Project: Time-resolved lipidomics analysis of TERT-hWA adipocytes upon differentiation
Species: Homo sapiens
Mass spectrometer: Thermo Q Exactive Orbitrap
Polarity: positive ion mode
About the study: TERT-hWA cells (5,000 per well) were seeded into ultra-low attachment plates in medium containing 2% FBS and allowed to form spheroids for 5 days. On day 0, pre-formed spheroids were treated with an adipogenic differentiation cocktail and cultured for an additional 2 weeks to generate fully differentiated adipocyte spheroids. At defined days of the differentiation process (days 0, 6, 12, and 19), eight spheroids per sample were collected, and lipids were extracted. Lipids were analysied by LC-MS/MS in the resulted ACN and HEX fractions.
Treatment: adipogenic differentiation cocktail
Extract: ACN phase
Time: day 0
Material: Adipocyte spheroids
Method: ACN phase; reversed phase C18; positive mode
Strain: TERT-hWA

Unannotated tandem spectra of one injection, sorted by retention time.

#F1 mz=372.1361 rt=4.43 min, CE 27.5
{"mz": [56.9342, 71.9624, 73.0477, 90.9773, 91.0581, 97.0066, 97.0093, 98.9849, 159.0416, 174.9928, 189.1555, 202.8371, 206.2109, 206.8309, 210.0164, 260.2319, 286.0101, 327.0773, 356.0742],
 "i": [246, 263, 412, 953, 649, 554, 349, 756, 271, 1000, 309, 258, 273, 286, 275, 256, 454, 684, 306]}

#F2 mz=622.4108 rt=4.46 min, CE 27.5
{"mz": [59.0331, 59.0345, 66.0066, 91.9270, 97.0074, 106.9329, 184.0734, 290.8661, 292.8653, 300.8951, 326.9062, 331.3352, 350.8228, 353.4332, 363.1108, 475.2492, 523.7307, 531.3116, 554.3259, 581.2495, 596.6933, 596.7465, 611.1587],
 "i": [45, 51, 498, 42, 150, 49, 78, 42, 57, 61, 51, 52, 49, 45, 42, 560, 46, 1000, 43, 51, 52, 42, 44]}

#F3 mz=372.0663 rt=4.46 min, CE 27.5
{"mz": [73.0476, 82.9455, 88.0764, 90.9774, 91.0580, 93.1278, 97.0086, 98.9848, 142.8801, 169.0919, 174.9928, 286.0096, 302.0303, 327.0789],
 "i": [188, 349, 276, 406, 228, 202, 1000, 686, 186, 245, 537, 325, 213, 645]}

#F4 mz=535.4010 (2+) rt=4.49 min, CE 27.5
{"mz": [80.0551, 85.1019, 87.0447, 89.0604, 97.0076, 97.1018, 102.0681, 107.0707, 117.0914, 124.0811, 131.0705, 133.0862, 149.1176, 155.0993, 177.1125, 199.1256, 221.1386, 283.1756],
 "i": [53, 175, 153, 1000, 46, 63, 67, 68, 61, 68, 47, 894, 107, 76, 402, 57, 91, 42]}

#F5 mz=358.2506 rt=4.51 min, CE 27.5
{"mz": [50.0300, 65.0877, 67.0943, 84.0729, 91.0549, 96.9224, 97.0073, 97.9988, 110.9836, 115.9768, 138.1623, 149.0236, 159.0206, 164.9209, 173.1296, 191.0711, 209.0816, 215.0837, 222.8797, 232.9082, 258.1933, 271.1474, 275.1412],
 "i": [75, 72, 75, 78, 934, 106, 295, 81, 95, 77, 80, 546, 96, 1000, 92, 99, 135, 372, 679, 262, 88, 99, 160]}

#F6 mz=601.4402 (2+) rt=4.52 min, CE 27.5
{"mz": [83.0864, 85.1019, 87.0447, 88.7491, 89.0604, 94.1442, 94.1476, 97.0083, 99.7832, 102.0684, 107.0709, 109.4864, 117.0915, 125.2544, 133.0863, 134.0894, 149.1175, 155.0995, 177.1125, 199.1259, 201.5827, 221.1386, 221.5453, 235.5343, 270.3683, 296.2551, 313.9137, 340.2710, 426.2997, 533.5157, 844.8370, 979.2267, 1077.7052, 1203.0408],
 "i": [65, 98, 185, 52, 1000, 57, 52, 196, 59, 81, 68, 52, 120, 60, 972, 77, 113, 67, 329, 57, 65, 125, 55, 62, 57, 61, 58, 58, 72, 65, 66, 75, 74, 67]}

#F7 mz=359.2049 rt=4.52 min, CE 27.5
{"mz": [91.0550, 92.0581, 96.9222, 97.0080, 149.0237, 164.9208, 222.8794, 232.9084, 341.2112],
 "i": [116, 49, 46, 93, 53, 1000, 565, 132, 195]}

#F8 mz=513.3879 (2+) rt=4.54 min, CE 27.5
{"mz": [71.0863, 73.0656, 80.0552, 85.1019, 87.0447, 89.0604, 97.0062, 97.1017, 102.0681, 117.0913, 124.0810, 131.0705, 133.0862, 134.0896, 149.1175, 155.0993, 177.1125, 199.1255, 221.1385, 327.2017],
 "i": [154, 58, 93, 148, 163, 1000, 51, 49, 62, 68, 95, 57, 878, 45, 114, 90, 380, 48, 76, 56]}

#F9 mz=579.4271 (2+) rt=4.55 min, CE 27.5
{"mz": [84.6907, 85.1018, 85.9173, 87.0446, 89.0604, 94.3294, 97.0083, 97.1016, 102.0681, 114.6871, 117.0915, 122.6798, 133.0863, 149.1176, 177.1128, 207.7663, 219.6087, 221.1068, 223.7647, 236.7709, 253.9584, 290.8672, 300.8957, 306.8523, 326.5313, 476.3453, 826.0251, 847.6017],
 "i": [68, 203, 69, 138, 934, 63, 275, 79, 144, 67, 110, 81, 1000, 120, 417, 80, 72, 83, 71, 76, 72, 170, 91, 102, 82, 79, 87, 78]}

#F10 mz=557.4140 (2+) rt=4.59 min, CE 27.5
{"mz": [80.9484, 85.1017, 87.0448, 89.0603, 90.0636, 90.9773, 97.0057, 97.0089, 102.0681, 107.0710, 117.0914, 133.0862, 149.1174, 155.0995, 158.9643, 177.1124, 199.1256, 216.9229, 221.1391, 226.9519, 227.9554, 247.4016, 801.3223],
 "i": [67, 146, 91, 1000, 61, 129, 74, 91, 57, 60, 112, 794, 137, 66, 138, 276, 43, 398, 86, 269, 45, 41, 42]}

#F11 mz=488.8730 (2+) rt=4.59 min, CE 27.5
{"mz": [80.9486, 90.9772, 97.0081, 158.9643, 216.9230, 226.9518, 294.8798, 577.2728, 879.6307],
 "i": [312, 365, 102, 506, 1000, 867, 42, 43, 41]}

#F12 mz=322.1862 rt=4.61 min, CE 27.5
{"mz": [63.9602, 89.0603, 97.0057, 97.0088, 107.0706, 113.8923, 116.9751, 141.0770, 151.8040, 157.0498, 187.0968, 264.8241, 318.7389],
 "i": [362, 519, 840, 932, 457, 394, 397, 395, 420, 868, 1000, 410, 445]}
